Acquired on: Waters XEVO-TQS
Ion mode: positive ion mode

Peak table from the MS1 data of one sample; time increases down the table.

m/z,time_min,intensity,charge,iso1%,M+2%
118.806,0.50,2.5e6,-,-,-
142.487,0.50,2.2e6,-,-,-
110.549,0.50,1.8e6,-,-,-
118.742,0.50,1.8e6,-,-,-
119.062,0.50,1.7e6,-,-,-
192.987,0.50,1.4e6,-,-,-
260.897,0.50,1.4e6,-,-,-
161.433,0.52,2.3e6,-,-,-
180.570,0.52,2.2e6,-,-,-
142.999,0.52,2.1e6,-,-,-
138.263,0.52,1.9e6,-,-,-
183.899,0.52,1.9e6,-,-,-
161.753,0.53,2.3e6,-,-,-
191.387,0.53,1.7e6,-,-,-
74.386,0.55,2.8e6,-,-,-
217.245,0.55,2.1e6,-,-,-
139.159,0.55,2.1e6,-,-,-
147.096,0.55,2.0e6,-,-,-
139.671,0.55,1.7e6,-,-,-
75.282,0.55,1.7e6,-,-,-
226.718,0.57,3.2e6,-,-,-
118.485,0.57,2.3e6,-,-,-
115.989,0.57,2.2e6,-,-,-
120.726,0.57,1.9e6,-,-,-
177.946,0.57,1.9e6,-,-,-
162.201,0.57,1.8e6,-,-,-
139.031,0.57,1.8e6,-,-,-
137.431,0.57,1.6e6,-,-,-
180.506,0.58,2.4e6,-,-,-
173.914,0.58,2.4e6,-,-,-
173.786,0.58,2.3e6,-,-,-
138.839,0.58,2.0e6,-,-,-
161.817,0.58,1.7e6,-,-,-
121.494,0.58,1.7e6,-,-,-
133.847,0.58,1.5e6,-,-,-
111.189,0.58,1.5e6,-,-,-
227.294,0.58,1.3e6,-,-,-
175.322,0.60,2.4e6,-,-,-
180.442,0.62,2.4e6,-,-,-
216.477,0.62,2.0e6,-,-,-
194.780,0.62,1.8e6,-,-,-
163.865,0.62,1.7e6,-,-,-
191.259,0.64,2.5e6,-,-,-
202.460,0.64,2.0e6,-,-,-
177.818,0.64,1.4e6,-,-,-
176.218,0.65,2.7e6,-,-,-
216.797,0.65,2.5e6,-,-,-
110.933,0.65,2.2e6,-,-,-
160.089,0.65,2.0e6,-,-,-
118.934,0.65,1.9e6,-,-,-
146.840,0.65,1.8e6,-,-,-
133.783,0.65,1.6e6,-,-,-
194.908,0.65,1.4e6,-,-,-
61.329,0.67,2.3e6,-,-,-
120.598,0.67,2.0e6,-,-,-
161.689,0.67,1.9e6,-,-,-
129.814,0.67,1.8e6,-,-,-
149.464,0.67,1.8e6,-,-,-
178.714,0.67,1.6e6,-,-,-
178.138,0.67,1.2e6,-,-,-
161.433,0.69,2.6e6,-,-,-
178.074,0.69,1.8e6,-,-,-
137.495,0.69,1.7e6,-,-,-
217.501,0.69,1.3e6,-,-,-
130.006,0.70,1.8e6,-,-,-
138.583,0.70,1.3e6,-,-,-
138.903,0.72,2.7e6,-,-,-
427.246,0.72,1.7e6,-,-,-
143.255,0.72,1.4e6,-,-,-
118.678,0.72,1.3e6,-,-,-
173.978,0.74,3.1e6,-,-,-
227.230,0.74,3.0e6,-,-,-
146.776,0.74,2.2e6,-,-,-
161.561,0.74,2.1e6,-,-,-
146.712,0.74,1.9e6,-,-,-
218.269,0.74,1.7e6,-,-,-
141.527,0.74,1.7e6,-,-,-
134.295,0.74,1.5e6,-,-,-
159.961,0.75,3.1e6,-,-,-
161.369,0.75,2.9e6,-,-,-
176.154,0.75,2.7e6,-,-,-
179.034,0.75,2.5e6,-,-,-
138.775,0.75,1.9e6,-,-,-
121.174,0.75,1.4e6,-,-,-
118.101,0.75,1.3e6,-,-,-
143.191,0.77,3.1e6,-,-,-
178.010,0.77,2.9e6,-,-,-
142.807,0.77,2.6e6,-,-,-
122.262,0.77,2.1e6,-,-,-
131.351,0.77,1.8e6,-,-,-
195.036,0.77,1.6e6,-,-,-
110.805,0.77,1.6e6,-,-,-
138.263,0.77,1.4e6,-,-,-
149.272,0.79,3.3e6,-,-,-
120.790,0.79,2.7e6,-,-,-
191.451,0.79,2.0e6,-,-,-
194.844,0.79,1.8e6,-,-,-
121.622,0.79,1.8e6,-,-,-
217.949,0.79,1.6e6,-,-,-
146.520,0.79,1.6e6,-,-,-
